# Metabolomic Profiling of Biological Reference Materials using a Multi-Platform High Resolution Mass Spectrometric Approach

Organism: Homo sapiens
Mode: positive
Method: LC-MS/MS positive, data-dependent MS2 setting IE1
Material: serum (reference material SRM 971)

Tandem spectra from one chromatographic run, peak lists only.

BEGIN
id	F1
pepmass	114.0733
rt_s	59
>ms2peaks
108.958 | 18
91.057 | 15
90.948 | 64
73.047 | 3
72.937 | 100
72.081 | 3
END

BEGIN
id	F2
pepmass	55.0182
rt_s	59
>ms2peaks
55.018 | 16
53.039 | 100
53.003 | 46
51.023 | 4
END

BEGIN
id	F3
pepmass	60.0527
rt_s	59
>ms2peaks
60.053 | 100
54.006 | 1
53.989 | 1
END

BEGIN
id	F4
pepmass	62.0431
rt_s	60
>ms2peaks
62.043 | 100
60.188 | 2
59.521 | 3
END

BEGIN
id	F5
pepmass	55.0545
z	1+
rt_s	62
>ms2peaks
55.055 | 100
53.039 | 40
53.003 | 17
51.023 | 2
END

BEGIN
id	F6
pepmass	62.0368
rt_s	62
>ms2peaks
62.037 | 100
59.521 | 11
55.240 | 5
END

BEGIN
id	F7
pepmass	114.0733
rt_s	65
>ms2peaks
108.958 | 17
91.057 | 12
90.948 | 65
72.937 | 100
72.081 | 3
END

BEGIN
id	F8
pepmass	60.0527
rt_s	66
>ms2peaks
60.053 | 100
52.015 | 1
END

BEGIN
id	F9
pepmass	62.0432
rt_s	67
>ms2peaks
62.043 | 100
59.521 | 5
END

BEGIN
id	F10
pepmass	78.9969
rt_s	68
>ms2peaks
78.997 | 39
76.515 | 20
67.510 | 18
61.040 | 4
60.987 | 11
56.965 | 100
55.018 | 7
53.039 | 10
53.003 | 16
END

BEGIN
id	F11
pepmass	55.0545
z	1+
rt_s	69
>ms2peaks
55.055 | 100
53.039 | 37
53.003 | 19
51.023 | 3
END

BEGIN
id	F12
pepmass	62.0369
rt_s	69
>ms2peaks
62.043 | 100
62.037 | 59
62.032 | 18
END

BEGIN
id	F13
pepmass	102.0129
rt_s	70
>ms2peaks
97.008 | 100
87.068 | 14
78.997 | 12
60.987 | 5
60.045 | 14
END

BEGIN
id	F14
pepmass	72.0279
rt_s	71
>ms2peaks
72.028 | 38
69.525 | 30
69.027 | 16
60.996 | 11
60.958 | 10
60.520 | 52
60.022 | 28
59.999 | 6
59.521 | 7
58.998 | 4
57.058 | 32
56.050 | 3
55.055 | 100
53.039 | 3
END

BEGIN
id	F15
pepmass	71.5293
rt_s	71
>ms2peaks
71.530 | 16
69.525 | 12
69.027 | 10
68.526 | 51
60.996 | 5
60.958 | 3
60.520 | 20
60.022 | 20
59.999 | 5
59.521 | 100
58.998 | 21
57.058 | 7
55.055 | 18
50.516 | 5
END

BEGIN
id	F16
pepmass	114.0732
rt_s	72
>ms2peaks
108.958 | 18
91.057 | 18
90.948 | 67
73.047 | 4
72.937 | 100
72.081 | 4
END

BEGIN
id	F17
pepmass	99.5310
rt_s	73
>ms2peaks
97.008 | 3
95.019 | 8
82.014 | 100
77.008 | 51
58.998 | 91
58.961 | 4
57.935 | 6
56.965 | 13
END

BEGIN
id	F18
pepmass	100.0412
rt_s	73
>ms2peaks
95.019 | 12
82.014 | 87
77.008 | 66
58.998 | 100
58.961 | 3
END

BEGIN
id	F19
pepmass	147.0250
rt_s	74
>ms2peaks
147.024 | 100
137.041 | 77
129.021 | 58
128.951 | 15
124.015 | 5
123.014 | 21
119.030 | 89
111.009 | 6
106.004 | 11
105.003 | 67
101.025 | 14
101.019 | 7
86.993 | 16
56.965 | 5
END

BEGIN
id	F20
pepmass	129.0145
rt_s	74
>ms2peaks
124.015 | 28
123.014 | 8
119.036 | 40
119.030 | 9
111.009 | 10
106.004 | 100
105.003 | 30
101.025 | 97
100.024 | 10
87.993 | 42
86.993 | 12
83.014 | 17
69.983 | 16
55.935 | 14
END

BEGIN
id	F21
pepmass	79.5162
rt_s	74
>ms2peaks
77.013 | 3
76.515 | 21
67.510 | 16
59.521 | 4
58.505 | 4
56.965 | 100
END

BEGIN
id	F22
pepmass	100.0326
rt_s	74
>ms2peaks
95.019 | 13
82.014 | 82
77.008 | 61
58.998 | 100
END

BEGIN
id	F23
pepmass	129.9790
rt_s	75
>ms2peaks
125.011 | 25
120.032 | 48
120.023 | 7
112.006 | 11
107.001 | 97
106.004 | 3
102.022 | 100
100.024 | 5
97.008 | 28
88.990 | 42
88.952 | 5
84.011 | 17
78.997 | 4
70.980 | 18
END

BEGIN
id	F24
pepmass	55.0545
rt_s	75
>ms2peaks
55.055 | 100
53.039 | 39
53.003 | 14
51.023 | 2
END

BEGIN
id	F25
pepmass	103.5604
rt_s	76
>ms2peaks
85.963 | 4
84.960 | 100
71.952 | 7
56.965 | 31
END

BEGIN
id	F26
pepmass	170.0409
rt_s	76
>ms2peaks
165.035 | 17
147.050 | 22
147.024 | 50
146.030 | 14
137.041 | 17
129.020 | 19
128.019 | 53
123.014 | 28
119.030 | 15
107.960 | 20
105.003 | 100
100.024 | 10
92.050 | 9
86.993 | 27
END

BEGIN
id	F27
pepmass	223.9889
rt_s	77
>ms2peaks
218.983 | 100
201.060 | 4
200.973 | 5
199.044 | 11
197.029 | 3
190.989 | 11
159.013 | 3
156.997 | 13
139.982 | 6
116.966 | 3
END

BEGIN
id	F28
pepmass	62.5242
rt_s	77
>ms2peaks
60.520 | 9
60.022 | 17
59.999 | 5
59.521 | 100
58.998 | 25
50.516 | 4
END

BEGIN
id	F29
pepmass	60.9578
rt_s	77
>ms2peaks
60.958 | 100
56.965 | 21
END

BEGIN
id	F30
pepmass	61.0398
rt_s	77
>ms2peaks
61.040 | 100
56.965 | 10
END

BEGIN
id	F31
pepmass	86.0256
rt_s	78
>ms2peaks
77.013 | 8
71.952 | 20
56.965 | 100
END

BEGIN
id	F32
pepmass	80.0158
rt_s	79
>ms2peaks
77.017 | 9
77.013 | 17
77.008 | 8
71.029 | 78
69.024 | 4
68.012 | 9
68.008 | 4
61.040 | 5
60.022 | 3
58.998 | 13
58.961 | 12
56.965 | 100
53.039 | 4
53.002 | 11
END

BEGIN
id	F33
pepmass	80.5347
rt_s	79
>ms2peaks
78.997 | 9
77.008 | 12
72.028 | 30
71.029 | 90
69.027 | 12
61.040 | 4
60.958 | 100
60.022 | 11
59.961 | 8
58.998 | 12
58.961 | 18
56.965 | 15
53.039 | 41
53.003 | 20
END

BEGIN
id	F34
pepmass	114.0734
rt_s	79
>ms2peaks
108.958 | 19
91.057 | 25
90.948 | 66
73.047 | 5
72.937 | 100
72.081 | 5
END

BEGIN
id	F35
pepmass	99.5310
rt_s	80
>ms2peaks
97.008 | 4
95.019 | 8
82.014 | 100
77.008 | 53
58.998 | 98
57.935 | 3
56.965 | 14
END

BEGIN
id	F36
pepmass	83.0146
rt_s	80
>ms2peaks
81.033 | 30
80.034 | 96
78.009 | 7
72.028 | 27
71.029 | 100
69.027 | 5
65.998 | 6
64.955 | 6
60.022 | 10
59.999 | 19
58.998 | 11
END

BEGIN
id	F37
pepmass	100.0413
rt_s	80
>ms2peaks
95.019 | 13
82.014 | 81
77.008 | 66
58.998 | 100
END

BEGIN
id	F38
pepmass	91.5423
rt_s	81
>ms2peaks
80.034 | 35
79.021 | 13
73.047 | 100
72.937 | 64
71.029 | 71
65.039 | 12
62.982 | 80
56.965 | 28
END

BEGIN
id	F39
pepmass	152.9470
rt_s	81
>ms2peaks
148.027 | 25
134.996 | 6
130.017 | 100
125.060 | 6
125.011 | 8
120.033 | 24
107.919 | 5
107.001 | 29
102.022 | 37
99.003 | 11
88.990 | 9
62.961 | 5
END

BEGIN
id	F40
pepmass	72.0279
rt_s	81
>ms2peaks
72.028 | 72
69.525 | 60
69.027 | 34
68.527 | 6
60.996 | 23
60.958 | 15
60.520 | 100
60.022 | 59
59.999 | 13
59.521 | 12
58.998 | 5
57.058 | 25
55.055 | 78
51.515 | 7
END

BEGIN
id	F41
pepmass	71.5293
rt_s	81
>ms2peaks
71.530 | 18
69.525 | 11
69.027 | 11
68.526 | 59
60.996 | 5
60.958 | 4
60.520 | 17
60.022 | 19
59.999 | 6
59.521 | 100
58.998 | 24
57.058 | 3
55.055 | 11
50.516 | 7
END

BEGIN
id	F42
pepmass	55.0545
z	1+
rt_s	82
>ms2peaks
55.055 | 100
53.039 | 35
53.003 | 14
51.023 | 1
END

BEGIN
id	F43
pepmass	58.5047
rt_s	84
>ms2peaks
56.965 | 100
END

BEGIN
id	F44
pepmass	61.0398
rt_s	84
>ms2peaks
61.040 | 100
56.965 | 2
END

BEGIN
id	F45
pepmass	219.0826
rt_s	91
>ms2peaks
219.083 | 100
202.056 | 3
177.061 | 21
159.050 | 43
90.977 | 6
86.993 | 4
82.945 | 22
62.982 | 6
END

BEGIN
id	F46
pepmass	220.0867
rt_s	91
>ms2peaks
220.086 | 100
203.060 | 3
178.065 | 15
177.061 | 5
160.054 | 30
159.050 | 11
133.037 | 1
90.976 | 1
86.993 | 3
82.945 | 7
62.982 | 6
END

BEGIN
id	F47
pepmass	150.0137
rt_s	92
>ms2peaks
150.014 | 76
120.003 | 100
90.903 | 3
62.982 | 58
END

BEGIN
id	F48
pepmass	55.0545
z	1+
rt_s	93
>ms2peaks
55.055 | 100
53.039 | 40
53.003 | 18
51.023 | 2
END

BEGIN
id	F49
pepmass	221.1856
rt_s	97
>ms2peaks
203.052 | 74
104.107 | 100
END

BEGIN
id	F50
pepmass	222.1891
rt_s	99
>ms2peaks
211.879 | 7
204.056 | 48
134.900 | 7
118.021 | 7
105.110 | 80
104.107 | 100
75.085 | 6
61.919 | 5
END

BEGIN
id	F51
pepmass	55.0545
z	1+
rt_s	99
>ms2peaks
55.055 | 100
53.039 | 37
53.003 | 15
51.023 | 1
END

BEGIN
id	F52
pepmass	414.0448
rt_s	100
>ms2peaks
321.997 | 9
314.202 | 5
299.081 | 5
294.003 | 100
275.992 | 44
245.075 | 23
233.982 | 24
215.971 | 12
203.971 | 6
199.977 | 8
192.024 | 39
173.961 | 12
78.876 | 4
64.956 | 5
END

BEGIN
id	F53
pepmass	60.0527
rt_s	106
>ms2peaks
60.053 | 100
54.006 | 1
END

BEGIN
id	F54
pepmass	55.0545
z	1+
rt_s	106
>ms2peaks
55.055 | 100
53.039 | 38
53.003 | 15
51.023 | 2
END

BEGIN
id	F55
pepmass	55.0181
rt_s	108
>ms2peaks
55.018 | 23
53.039 | 100
53.003 | 45
51.023 | 4
END

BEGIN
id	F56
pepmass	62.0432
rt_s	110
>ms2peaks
62.043 | 100
62.037 | 69
62.032 | 13
61.979 | 7
END

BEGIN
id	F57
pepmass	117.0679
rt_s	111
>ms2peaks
71.069 | 100
70.065 | 27
END

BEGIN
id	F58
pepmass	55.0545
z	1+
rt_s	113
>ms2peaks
55.055 | 100
53.039 | 37
53.003 | 15
51.023 | 1
END

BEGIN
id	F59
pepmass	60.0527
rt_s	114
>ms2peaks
60.053 | 100
54.006 | 1
END

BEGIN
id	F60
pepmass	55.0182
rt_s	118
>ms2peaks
55.018 | 26
53.039 | 100
53.003 | 44
51.023 | 3
END

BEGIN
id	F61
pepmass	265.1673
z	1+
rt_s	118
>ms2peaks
237.005 | 35
218.995 | 4
122.073 | 100
69.033 | 7
END

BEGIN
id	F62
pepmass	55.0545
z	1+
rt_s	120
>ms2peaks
55.055 | 100
53.039 | 34
53.003 | 15
END

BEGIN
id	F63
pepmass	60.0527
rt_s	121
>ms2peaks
60.053 | 100
54.006 | 1
END

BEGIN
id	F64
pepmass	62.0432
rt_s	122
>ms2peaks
62.043 | 100
60.282 | 2
58.639 | 2
END

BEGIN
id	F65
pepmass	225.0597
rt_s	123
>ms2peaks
225.061 | 100
209.029 | 20
207.997 | 40
143.852 | 6
100.112 | 8
64.889 | 7
END

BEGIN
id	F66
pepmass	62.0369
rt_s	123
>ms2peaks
62.043 | 100
62.037 | 68
62.032 | 16
61.979 | 2
END

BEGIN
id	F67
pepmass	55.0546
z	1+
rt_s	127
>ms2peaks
55.055 | 100
53.039 | 38
53.003 | 17
END

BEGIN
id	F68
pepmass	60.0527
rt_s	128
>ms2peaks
60.053 | 100
54.006 | 1
END

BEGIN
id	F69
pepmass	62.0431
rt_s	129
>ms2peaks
62.043 | 100
56.586 | 2
END

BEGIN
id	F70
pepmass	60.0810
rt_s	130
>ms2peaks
60.081 | 100
54.006 | 2
END

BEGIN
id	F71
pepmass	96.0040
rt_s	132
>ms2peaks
96.004 | 68
88.952 | 3
78.977 | 6
70.942 | 4
54.947 | 5
53.992 | 5
52.992 | 28
51.995 | 100
END

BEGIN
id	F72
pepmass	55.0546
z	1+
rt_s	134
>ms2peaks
55.055 | 100
53.039 | 36
53.003 | 15
51.023 | 2
END

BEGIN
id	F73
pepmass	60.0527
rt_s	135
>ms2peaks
60.053 | 100
54.006 | 1
END

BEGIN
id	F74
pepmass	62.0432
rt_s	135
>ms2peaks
62.043 | 100
62.037 | 62
62.032 | 13
61.979 | 1
61.095 | 1
END

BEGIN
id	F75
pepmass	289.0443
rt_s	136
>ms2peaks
289.044 | 18
114.066 | 100
113.058 | 70
112.050 | 11
END

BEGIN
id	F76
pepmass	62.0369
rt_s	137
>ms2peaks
62.043 | 100
62.037 | 71
62.032 | 16
END

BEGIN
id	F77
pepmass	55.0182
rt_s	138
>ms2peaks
55.018 | 32
53.039 | 100
53.003 | 43
51.023 | 5
END

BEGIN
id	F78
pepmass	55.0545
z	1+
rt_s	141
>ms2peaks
55.055 | 100
53.039 | 36
53.003 | 16
51.023 | 2
END

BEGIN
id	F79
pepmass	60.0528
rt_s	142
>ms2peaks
60.053 | 100
54.006 | 1
END

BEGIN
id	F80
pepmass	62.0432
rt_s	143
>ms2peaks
62.256 | 2
62.043 | 100
62.037 | 54
62.032 | 16
61.979 | 6
END

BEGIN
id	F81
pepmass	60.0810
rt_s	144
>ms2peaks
60.081 | 100
54.006 | 3
END

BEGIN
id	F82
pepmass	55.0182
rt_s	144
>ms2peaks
55.018 | 30
53.039 | 100
53.003 | 38
51.023 | 4
END

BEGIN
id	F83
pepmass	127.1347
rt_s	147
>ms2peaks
110.071 | 47
85.076 | 100
68.050 | 10
END

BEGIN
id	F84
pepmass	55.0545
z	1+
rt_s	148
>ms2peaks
55.055 | 100
53.039 | 34
53.014 | 2
53.003 | 14
END

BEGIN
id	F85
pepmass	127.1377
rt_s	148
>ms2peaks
110.071 | 46
85.076 | 100
68.050 | 11
END

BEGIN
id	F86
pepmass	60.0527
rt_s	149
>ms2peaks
60.053 | 100
54.006 | 1
END

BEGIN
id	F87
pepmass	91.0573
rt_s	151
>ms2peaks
91.058 | 100
81.000 | 5
79.021 | 8
73.047 | 27
72.937 | 86
65.039 | 4
62.990 | 3
61.011 | 5
END

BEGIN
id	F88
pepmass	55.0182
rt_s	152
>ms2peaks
55.018 | 36
53.039 | 100
53.014 | 6
53.003 | 43
51.023 | 6
END

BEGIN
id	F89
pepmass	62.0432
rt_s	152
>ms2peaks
62.043 | 100
62.037 | 67
62.032 | 27
END

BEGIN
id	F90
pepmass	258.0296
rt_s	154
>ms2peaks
216.990 | 22
198.980 | 100
185.972 | 4
154.990 | 19
129.102 | 5
104.107 | 3
90.947 | 4
END

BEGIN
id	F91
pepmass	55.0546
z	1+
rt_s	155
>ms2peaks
55.055 | 100
53.039 | 34
53.003 | 17
51.023 | 1
END
